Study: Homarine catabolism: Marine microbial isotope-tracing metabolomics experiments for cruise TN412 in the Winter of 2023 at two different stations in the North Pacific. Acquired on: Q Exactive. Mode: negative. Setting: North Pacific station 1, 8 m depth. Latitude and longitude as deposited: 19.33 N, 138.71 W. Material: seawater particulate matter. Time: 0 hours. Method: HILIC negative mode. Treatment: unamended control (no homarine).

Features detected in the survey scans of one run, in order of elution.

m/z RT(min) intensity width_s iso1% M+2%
136.051 10.73 3.1e4 8 - -
120.056 10.73 2.5e4 8 - -
187.061 10.75 2.8e4 12 - -
61.027 10.76 3.8e4 14 - -
94.029 10.76 1.6e4 11 - -
181.071 10.78 1.4e5 18 - -
129.018 10.78 7.0e4 6 - -
291.067 10.80 4.3e4 13 - -
61.004 10.80 3.3e4 25 - -
218.052 10.81 3.8e4 13 - -
215.009 10.81 2.2e4 35 - -
462.990 10.83 1.8e4 6 - -
226.938 10.83 1.7e4 23 - -
289.070 10.84 1.3e5 13 - -
195.810 10.84 3.9e4 7 - -
219.045 10.86 2.1e5 19 - -
253.093 10.86 2.7e4 6 - -
207.030 10.86 2.2e4 6 - -
129.018 10.89 9.4e4 9 - -
132.921 10.89 3.7e4 42 - -
203.092 10.89 3.0e4 12 - -
287.880 10.89 2.3e4 33 - -
130.924 10.90 4.2e4 12 - -
198.954 10.90 2.8e4 36 - -
89.023 10.92 2.2e5 54 - -
268.914 10.92 6.2e4 55 - -
199.170 10.92 2.0e4 16 - -
87.008 10.93 1.6e5 48 - -
270.911 10.93 2.9e4 24 - -
211.277 10.93 1.5e4 6 - -
327.120 10.95 6.3e4 11 - -
127.039 10.95 1.7e4 6 - -
694.002 10.97 2.9e4 12 - -
61.027 10.97 2.4e4 9 - -
288.877 10.98 1.5e5 45 - -
140.918 10.98 1.9e4 14 - -
86.024 10.98 1.2e4 9 - -
157.010 11.00 2.9e4 19 - -
61.036 11.00 2.5e4 7 - -
167.013 11.00 1.4e4 19 - -
148.112 11.00 1.2e4 8 - -
88.003 11.01 2.1e5 14 - -
119.034 11.01 3.0e4 34 - -
232.924 11.01 2.6e4 7 - -
154.017 11.03 1.2e5 12 - -
185.010 11.03 3.6e4 38 - -
99.044 11.03 2.1e4 12 - -
192.806 11.04 1.8e4 19 - -
199.004 11.06 2.3e4 7 - -
178.072 11.06 1.6e4 6 - -
242.104 11.06 1.5e4 5 - -
71.013 11.08 8.4e4 13 - -
149.045 11.08 5.7e4 8 - -
694.668 11.08 2.9e4 23 - -
328.169 11.08 2.1e4 9 - -
162.982 11.08 1.9e4 34 - -
499.656 11.08 1.9e4 6 - -
161.045 11.08 1.5e4 9 - -
84.019 11.08 9.7e3 7 - -
61.001 11.09 1.1e5 13 - -
172.925 11.09 2.3e4 6 - -
152.885 11.09 1.2e4 7 - -
173.081 11.11 1.0e5 12 - -
291.210 11.11 2.8e4 28 - -
117.055 11.11 9.7e3 7 - -
144.991 11.12 4.2e4 32 - -
186.003 11.12 2.5e4 31 - -
127.039 11.12 1.9e4 15 - -
124.062 11.12 1.0e4 7 - -
131.034 11.14 7.3e4 44 - -
695.334 11.14 3.1e4 21 - -
94.994 11.14 1.3e4 7 - -
466.984 11.17 2.2e4 12 - -
203.056 11.18 4.2e4 10 - -
228.866 11.18 4.1e4 26 - -
84.990 11.18 4.1e4 26 - -
458.996 11.18 1.3e4 7 - -
62.984 11.20 5.4e4 22 - -
290.874 11.20 4.0e4 51 - -
408.988 11.20 2.7e4 13 - -
353.988 11.20 2.6e4 13 - -
498.992 11.20 2.4e4 21 - -
596.496 11.20 1.9e4 12 - -
112.958 11.20 1.4e4 11 - -
294.982 11.20 1.3e4 6 - -
695.999 11.22 3.8e4 7 - -
436.488 11.22 2.8e4 10 - -
659.331 11.22 1.9e4 10 - -
289.877 11.22 1.9e4 13 - -
437.487 11.22 1.7e4 9 - -
409.987 11.23 4.6e4 12 - -
838.006 11.23 4.5e4 13 - -
194.988 11.23 3.4e4 29 - -
840.004 11.23 3.3e4 16 - -
489.492 11.23 3.2e4 13 - -
236.114 11.23 2.9e4 13 - -
230.863 11.23 1.8e4 10 - -
160.061 11.23 1.7e4 7 - -
321.238 11.23 1.3e4 7 - -
106.040 11.25 2.0e5 4 - -
